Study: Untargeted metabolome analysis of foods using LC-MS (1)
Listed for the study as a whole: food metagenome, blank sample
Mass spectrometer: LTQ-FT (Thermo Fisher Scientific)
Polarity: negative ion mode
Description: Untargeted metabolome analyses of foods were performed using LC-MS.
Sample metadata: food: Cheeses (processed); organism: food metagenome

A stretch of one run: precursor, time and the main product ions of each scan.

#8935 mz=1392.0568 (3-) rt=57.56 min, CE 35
#m/z,RA
1373.671,0.12
1374.774,0.10
1375.657,0.06
1943.688,0.36
1997.923,1.00

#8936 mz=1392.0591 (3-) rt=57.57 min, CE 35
#m/z,RA
584.296,0.11
773.602,0.07
778.979,0.16
791.463,0.07
937.313,0.12
998.189,0.09
1112.838,0.07
1183.495,0.12
1259.620,0.07
1263.975,0.12
1265.610,0.24
1277.736,0.06
1362.643,1.00
1374.547,0.59

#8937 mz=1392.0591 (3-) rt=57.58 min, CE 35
#m/z,RA
1998.682,1.00

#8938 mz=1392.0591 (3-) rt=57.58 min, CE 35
#m/z,RA
618.508,0.05
791.480,0.09
918.670,0.05
919.433,0.11
929.655,0.05
1038.080,0.06
1155.692,0.10
1265.751,0.22
1362.570,0.83
1374.630,1.00
1677.022,0.06
1859.674,0.06
1927.135,0.08
1954.686,0.06

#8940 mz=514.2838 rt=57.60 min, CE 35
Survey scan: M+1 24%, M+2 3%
#m/z,RA
333.371,0.09
335.322,0.12
351.327,0.15
353.392,1.00
354.424,0.09
370.274,0.08
371.341,0.45
410.651,0.06
412.315,0.28
414.421,0.13
430.481,0.17
476.292,0.08
496.514,0.87
497.488,0.38

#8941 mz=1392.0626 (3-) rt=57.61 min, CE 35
#m/z,RA
894.689,0.23
919.737,0.17
1227.779,0.23
1264.599,0.14
1265.935,0.15
1277.749,0.30
1338.555,0.14
1350.867,0.12
1361.312,0.15
1370.235,0.48
1373.244,0.20
1374.666,1.00
1953.897,0.21
1978.142,0.31

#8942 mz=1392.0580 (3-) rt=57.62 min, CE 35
#m/z,RA
693.802,0.15
733.561,0.18
918.469,0.83
1060.200,0.23
1226.576,0.17
1264.572,0.51
1356.760,0.16
1361.779,0.98
1370.039,0.20
1373.726,1.00
1377.432,0.31
1887.704,0.24
1979.301,0.19
1990.142,0.21

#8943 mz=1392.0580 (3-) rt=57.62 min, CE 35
#m/z,RA
1362.529,0.04
1374.698,0.05
1964.378,1.00

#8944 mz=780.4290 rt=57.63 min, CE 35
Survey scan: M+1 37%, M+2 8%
#m/z,RA
340.359,0.08
393.440,0.24
422.399,0.15
423.443,0.05
439.278,0.05
471.507,0.14
488.462,0.06
570.321,0.08
605.476,0.27
631.499,0.06
649.411,1.00
650.391,0.09

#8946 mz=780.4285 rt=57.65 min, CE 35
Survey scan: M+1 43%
#m/z,RA
393.338,0.16
422.334,0.18
423.376,0.04
471.238,0.15
519.380,0.06
570.513,0.09
605.367,0.22
649.410,1.00
650.328,0.07

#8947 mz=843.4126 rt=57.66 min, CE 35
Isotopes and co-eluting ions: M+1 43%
#m/z,RA
711.115,0.06
763.537,1.00
807.414,0.06
825.137,0.10

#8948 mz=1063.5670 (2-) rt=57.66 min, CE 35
#m/z,RA
773.550,0.13
777.499,0.27
790.468,0.38
848.085,0.13
849.082,0.34
857.213,0.78
918.631,1.00
919.525,0.15
936.685,0.22
999.740,0.15
1042.792,0.13
1046.077,0.33
1190.592,0.91
1191.501,0.28

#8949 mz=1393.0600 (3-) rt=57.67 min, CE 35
#m/z,RA
635.221,0.08
919.451,0.12
1049.477,0.09
1183.542,0.12
1264.731,0.14
1291.876,0.07
1332.418,0.07
1336.295,0.31
1361.908,0.08
1362.686,0.74
1370.420,0.38
1374.545,1.00
1375.406,0.34
1965.873,0.14

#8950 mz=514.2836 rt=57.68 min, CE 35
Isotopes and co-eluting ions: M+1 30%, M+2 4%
#m/z,RA
335.368,0.39
352.326,0.19
353.353,1.00
354.412,0.79
369.405,0.48
371.430,0.65
372.291,0.27
396.357,0.26
418.962,0.20
430.400,0.29
432.901,0.31
496.497,0.95
497.433,0.93
512.380,0.29

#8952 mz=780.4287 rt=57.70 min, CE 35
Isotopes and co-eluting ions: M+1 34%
#m/z,RA
393.376,0.25
422.334,0.18
471.394,0.10
519.293,0.05
605.433,0.20
649.363,1.00

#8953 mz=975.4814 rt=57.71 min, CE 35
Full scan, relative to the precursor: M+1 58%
#m/z,RA
374.293,0.15
485.288,0.04
489.335,0.10
581.251,0.04
599.390,0.16
715.414,0.05
733.366,0.20
766.408,0.10
810.486,0.25
858.487,0.08
913.657,0.05
957.447,1.00

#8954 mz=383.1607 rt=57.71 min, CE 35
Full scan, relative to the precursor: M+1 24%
#m/z,RA
147.087,0.17
164.077,1.00
200.129,0.11
218.140,0.47
235.101,0.04
250.144,0.30
311.208,0.09
339.268,0.14

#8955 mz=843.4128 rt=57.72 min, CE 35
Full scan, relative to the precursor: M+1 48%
#m/z,RA
588.498,0.06
669.579,0.04
763.541,1.00
781.504,0.08
807.326,0.08
824.875,0.11
825.477,0.21

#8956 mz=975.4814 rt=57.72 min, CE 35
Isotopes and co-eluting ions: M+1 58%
#m/z,RA
374.221,0.19
375.341,0.06
489.261,0.13
599.367,0.18
600.334,0.13
733.465,0.18
734.459,0.15
766.438,0.06
810.396,0.23
811.487,0.14
858.477,0.13
914.625,0.07
957.516,1.00
958.511,0.81

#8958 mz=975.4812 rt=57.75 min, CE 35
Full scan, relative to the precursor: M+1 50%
#m/z,RA
374.204,0.14
489.416,0.09
599.343,0.10
733.378,0.18
766.565,0.05
810.425,0.20
858.441,0.08
913.512,0.04
957.507,1.00

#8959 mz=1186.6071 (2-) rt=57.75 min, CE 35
#m/z,RA
962.764,0.07
1076.945,0.07
1090.748,0.70
1093.669,0.04
1102.845,1.00
1112.525,0.09
1124.800,0.23
1133.948,0.22
1146.769,0.10
1155.915,0.40
1157.130,0.08
1164.838,0.79
1449.808,0.04
1660.865,0.05

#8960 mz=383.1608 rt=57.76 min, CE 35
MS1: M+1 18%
#m/z,RA
147.027,0.20
164.018,1.00
200.157,0.11
218.085,0.54
235.195,0.05
250.144,0.28
311.227,0.09
339.186,0.14

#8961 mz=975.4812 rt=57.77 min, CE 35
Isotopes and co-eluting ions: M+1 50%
#m/z,RA
374.237,0.15
489.322,0.10
599.391,0.15
600.386,0.08
733.418,0.20
734.414,0.08
766.496,0.08
810.437,0.24
811.374,0.07
858.361,0.07
913.521,0.06
957.496,1.00
958.463,0.56

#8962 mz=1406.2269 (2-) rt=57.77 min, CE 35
#m/z,RA
1384.315,1.00

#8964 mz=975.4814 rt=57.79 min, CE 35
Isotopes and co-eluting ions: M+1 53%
#m/z,RA
374.223,0.15
489.416,0.09
599.389,0.13
733.436,0.22
766.486,0.07
810.471,0.20
858.396,0.06
913.445,0.06
957.486,1.00

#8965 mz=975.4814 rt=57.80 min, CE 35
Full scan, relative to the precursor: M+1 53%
#m/z,RA
374.242,0.19
489.300,0.09
599.405,0.15
600.388,0.07
715.424,0.05
733.468,0.22
734.423,0.09
766.482,0.09
810.398,0.23
811.495,0.09
858.437,0.07
913.557,0.05
957.454,1.00
958.569,0.54

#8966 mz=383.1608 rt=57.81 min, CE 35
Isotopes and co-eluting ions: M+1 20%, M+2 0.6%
#m/z,RA
147.024,0.15
163.974,1.00
200.094,0.12
218.137,0.52
235.169,0.05
250.195,0.29
311.261,0.09
339.209,0.13

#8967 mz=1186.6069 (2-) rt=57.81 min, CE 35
#m/z,RA
871.294,0.08
962.514,0.05
1076.943,0.07
1090.854,0.59
1093.859,0.06
1102.818,1.00
1111.993,0.11
1112.940,0.07
1124.797,0.24
1133.884,0.19
1146.681,0.09
1155.808,0.37
1156.909,0.08
1164.799,0.64

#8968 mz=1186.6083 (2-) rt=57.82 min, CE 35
#m/z,RA
1089.846,0.13
1090.570,0.20
1091.229,0.52
1102.591,0.63
1103.309,1.00
1124.484,0.17
1125.166,0.22
1134.313,0.19
1147.333,0.16
1155.884,0.43
1156.645,0.28
1164.889,0.82
1165.675,0.25
1168.829,0.13

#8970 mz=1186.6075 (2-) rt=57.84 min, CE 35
#m/z,RA
1090.874,0.50
1102.484,0.43
1103.156,0.79
1111.894,0.11
1112.542,0.06
1124.834,0.46
1133.832,0.20
1146.605,0.12
1147.211,0.11
1155.893,0.56
1156.871,0.15
1164.996,1.00
1449.767,0.07
1660.628,0.06

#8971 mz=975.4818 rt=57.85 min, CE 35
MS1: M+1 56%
#m/z,RA
374.209,0.09
375.246,0.08
490.303,0.06
599.387,0.08
600.373,0.10
734.449,0.18
735.464,0.05
767.423,0.07
810.539,0.05
811.389,0.19
812.431,0.06
914.599,0.08
958.512,1.00
959.469,0.37

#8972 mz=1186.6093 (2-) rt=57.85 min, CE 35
#m/z,RA
1076.496,0.10
1089.810,0.10
1090.588,0.27
1102.539,1.00
1111.897,0.16
1124.592,0.26
1133.814,0.16
1146.651,0.11
1155.647,0.36
1164.574,0.88
1168.703,0.15
1449.729,0.11
1952.128,0.22
1980.187,0.26

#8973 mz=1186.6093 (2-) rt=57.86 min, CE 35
#m/z,RA
1076.948,0.11
1090.720,0.17
1091.378,0.21
1102.898,1.00
1103.636,0.21
1112.441,0.12
1124.788,0.20
1133.879,0.11
1155.843,0.24
1156.619,0.20
1164.608,0.30
1165.301,0.43
1169.093,0.11
1985.447,0.12

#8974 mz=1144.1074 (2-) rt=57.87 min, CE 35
#m/z,RA
982.035,0.05
1012.575,0.07
1062.286,0.05
1063.802,0.05
1118.102,0.04
1125.780,0.08
1127.164,0.05
1993.710,0.08
1998.090,1.00

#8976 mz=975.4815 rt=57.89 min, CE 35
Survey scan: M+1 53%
#m/z,RA
374.210,0.10
375.215,0.08
489.318,0.06
490.413,0.05
599.469,0.06
600.408,0.11
733.438,0.05
734.462,0.17
767.548,0.06
810.665,0.07
811.422,0.20
914.439,0.05
958.444,1.00
959.470,0.37

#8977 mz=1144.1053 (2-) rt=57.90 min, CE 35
#m/z,RA
864.926,0.17
969.917,0.16
1053.659,0.29
1063.278,0.31
1063.964,0.22
1112.546,0.19
1122.435,0.31
1125.612,0.49
1126.400,0.64
1127.046,0.14
1274.581,0.15
1918.162,0.15
1959.270,1.00
1966.376,0.38

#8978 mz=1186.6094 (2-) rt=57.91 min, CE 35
#m/z,RA
962.459,0.09
1076.691,0.15
1090.547,0.29
1102.539,1.00
1103.233,0.13
1124.476,0.19
1133.698,0.21
1146.621,0.13
1155.593,0.41
1156.612,0.20
1164.649,0.69
1449.838,0.11
1899.778,0.09
1981.325,0.14

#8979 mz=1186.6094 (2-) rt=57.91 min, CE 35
#m/z,RA
1076.895,0.12
1090.427,0.18
1091.249,0.17
1093.960,0.09
1102.880,1.00
1103.659,0.26
1112.046,0.10
1124.797,0.27
1133.930,0.19
1146.671,0.11
1155.892,0.41
1156.777,0.29
1164.901,0.66
1165.719,0.21

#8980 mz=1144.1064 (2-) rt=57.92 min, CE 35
#m/z,RA
828.846,0.25
899.764,1.00
969.041,0.50
996.471,0.24
1003.407,0.99
1061.603,0.26
1081.715,0.53
1107.709,0.35
1113.214,0.30
1121.475,0.59
1125.618,0.99
1732.374,0.27
1932.476,0.47
1995.426,0.32

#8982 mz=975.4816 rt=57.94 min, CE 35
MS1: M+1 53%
#m/z,RA
374.205,0.12
375.228,0.07
489.258,0.05
490.334,0.06
599.472,0.07
600.443,0.12
734.451,0.20
735.456,0.06
767.546,0.06
811.391,0.18
812.516,0.06
914.557,0.09
958.501,1.00
959.429,0.41

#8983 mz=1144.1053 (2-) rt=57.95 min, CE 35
#m/z,RA
485.458,0.31
969.650,0.31
1015.667,0.72
1062.363,0.36
1069.892,0.26
1082.621,0.29
1121.633,0.31
1125.279,0.44
1126.498,0.37
1127.558,0.30
1612.909,0.26
1704.778,0.28
1898.896,0.34
1994.202,1.00

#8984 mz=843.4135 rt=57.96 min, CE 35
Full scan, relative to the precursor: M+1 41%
#m/z,RA
669.548,0.10
670.583,0.05
739.448,0.17
740.475,0.08
763.479,1.00
764.471,0.58
781.426,0.09
782.460,0.06
807.411,0.06
825.326,0.41
826.356,0.21

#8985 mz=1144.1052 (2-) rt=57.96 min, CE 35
#m/z,RA
899.502,0.39
1014.573,0.94
1018.860,0.26
1061.809,0.54
1063.731,0.53
1067.651,0.16
1081.466,0.45
1117.627,0.30
1121.136,0.16
1125.049,0.35
1125.662,1.00
1126.664,0.37
1879.004,0.25
1975.686,0.21

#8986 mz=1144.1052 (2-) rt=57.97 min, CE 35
#m/z,RA
529.549,0.28
1009.580,0.43
1016.590,0.23
1020.949,0.28
1023.953,0.44
1064.622,0.65
1071.383,0.23
1112.256,0.22
1114.098,0.52
1122.357,0.43
1123.243,0.47
1126.855,0.70
1127.871,0.20
1957.263,1.00

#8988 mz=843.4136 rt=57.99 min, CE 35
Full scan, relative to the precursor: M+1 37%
#m/z,RA
669.458,0.12
670.499,0.05
739.491,0.17
740.581,0.09
763.460,1.00
764.478,0.48
781.503,0.10
782.511,0.05
807.399,0.06
825.384,0.47
826.344,0.20

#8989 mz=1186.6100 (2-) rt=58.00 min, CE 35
#m/z,RA
1076.718,0.13
1089.908,0.13
1090.615,0.27
1102.679,1.00
1111.592,0.07
1124.637,0.30
1133.559,0.15
1146.630,0.12
1155.679,0.44
1156.651,0.23
1164.633,0.70
1168.397,0.22
1449.787,0.15
1660.702,0.09

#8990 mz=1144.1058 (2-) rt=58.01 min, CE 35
#m/z,RA
529.522,0.27
713.237,0.16
1014.693,1.00
1015.582,0.23
1018.485,0.12
1019.602,0.59
1029.762,0.16
1062.916,0.20
1100.757,0.25
1104.063,0.32
1121.741,0.70
1125.575,0.43
1970.601,0.14
1971.370,0.16

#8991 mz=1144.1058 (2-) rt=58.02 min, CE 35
#m/z,RA
918.436,0.19
1015.531,0.77
1016.557,0.27
1021.982,0.21
1039.626,0.24
1056.477,0.31
1064.569,0.34
1082.469,0.24
1123.331,0.21
1126.501,1.00
1128.162,0.19
1898.101,0.41
1953.697,0.22
1992.072,0.72

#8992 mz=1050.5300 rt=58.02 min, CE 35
#m/z,RA
374.334,0.06
674.443,0.08
733.290,0.09
788.140,0.06
885.376,0.07
918.613,0.12
966.177,1.00
979.286,0.06
988.214,0.82
1010.056,0.29
1019.228,0.06
1032.547,0.67

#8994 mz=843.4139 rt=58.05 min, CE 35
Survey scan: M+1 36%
#m/z,RA
669.418,0.10
739.477,0.19
763.440,1.00
781.469,0.11
807.463,0.08
825.348,0.34

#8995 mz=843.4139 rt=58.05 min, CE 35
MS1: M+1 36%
#m/z,RA
669.455,0.10
670.556,0.04
739.520,0.20
740.582,0.10
763.478,1.00
764.474,0.58
781.446,0.12
782.576,0.08
807.332,0.06
825.382,0.49
826.371,0.23

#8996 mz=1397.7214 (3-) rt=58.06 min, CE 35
#m/z,RA
1322.212,0.06
1325.971,0.08
1331.952,0.40
1336.030,0.36
1341.264,0.07
1342.128,0.04
1346.591,0.26
1350.613,0.22
1356.601,0.36
1362.582,0.16
1367.288,0.07
1368.730,0.04
1371.324,0.08
1377.178,1.00

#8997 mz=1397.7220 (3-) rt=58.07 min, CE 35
#m/z,RA
583.502,0.10
1204.950,0.09
1329.950,0.14
1331.698,0.13
1336.265,0.30
1340.277,0.13
1350.567,0.32
1353.522,0.19
1356.356,0.27
1358.726,0.11
1361.997,0.21
1371.139,0.08
1377.099,1.00
1379.964,0.27

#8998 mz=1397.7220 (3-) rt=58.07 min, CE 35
#m/z,RA
1322.145,0.07
1326.096,0.07
1332.212,0.51
1336.125,0.31
1340.833,0.05
1342.150,0.15
1346.722,0.30
1350.762,0.37
1356.683,0.36
1362.818,0.17
1367.350,0.05
1368.512,0.05
1371.422,0.11
1377.398,1.00

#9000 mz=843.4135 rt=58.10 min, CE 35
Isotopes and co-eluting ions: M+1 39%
#m/z,RA
669.512,0.08
739.490,0.15
763.534,1.00
781.575,0.09
807.377,0.05
825.417,0.34

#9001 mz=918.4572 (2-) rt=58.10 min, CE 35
#m/z,RA
374.325,0.07
694.386,0.05
703.684,1.00
704.623,0.05
761.123,0.05
795.269,0.05
887.845,0.10
909.654,0.10
1444.646,0.05
1445.688,0.05
1461.675,0.06
1462.609,0.05

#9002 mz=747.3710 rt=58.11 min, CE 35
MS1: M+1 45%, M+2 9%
#m/z,RA
406.385,0.06
413.281,0.05
415.289,0.18
533.421,0.04
614.433,0.14
632.447,1.00

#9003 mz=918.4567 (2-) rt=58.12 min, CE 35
#m/z,RA
374.179,0.12
653.926,0.06
694.638,0.08
703.481,1.00
704.140,0.28
760.998,0.05
795.248,0.07
836.177,0.04
887.827,0.07
900.621,0.05
909.543,0.05
1444.602,0.07
1461.588,0.10
1462.842,0.05

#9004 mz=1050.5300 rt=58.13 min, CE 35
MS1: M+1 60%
#m/z,RA
374.335,0.09
674.404,0.18
733.388,0.10
885.466,0.15
918.595,0.15
966.009,0.72
966.621,0.47
988.037,0.74
988.669,0.41
1009.920,0.28
1010.563,0.11
1019.067,0.08
1031.863,0.14
1032.503,1.00

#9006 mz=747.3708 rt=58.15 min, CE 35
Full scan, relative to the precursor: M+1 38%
#m/z,RA
235.090,0.04
405.330,0.05
406.290,0.06
413.383,0.04
415.395,0.23
533.428,0.05
588.453,0.07
614.498,0.11
632.345,1.00
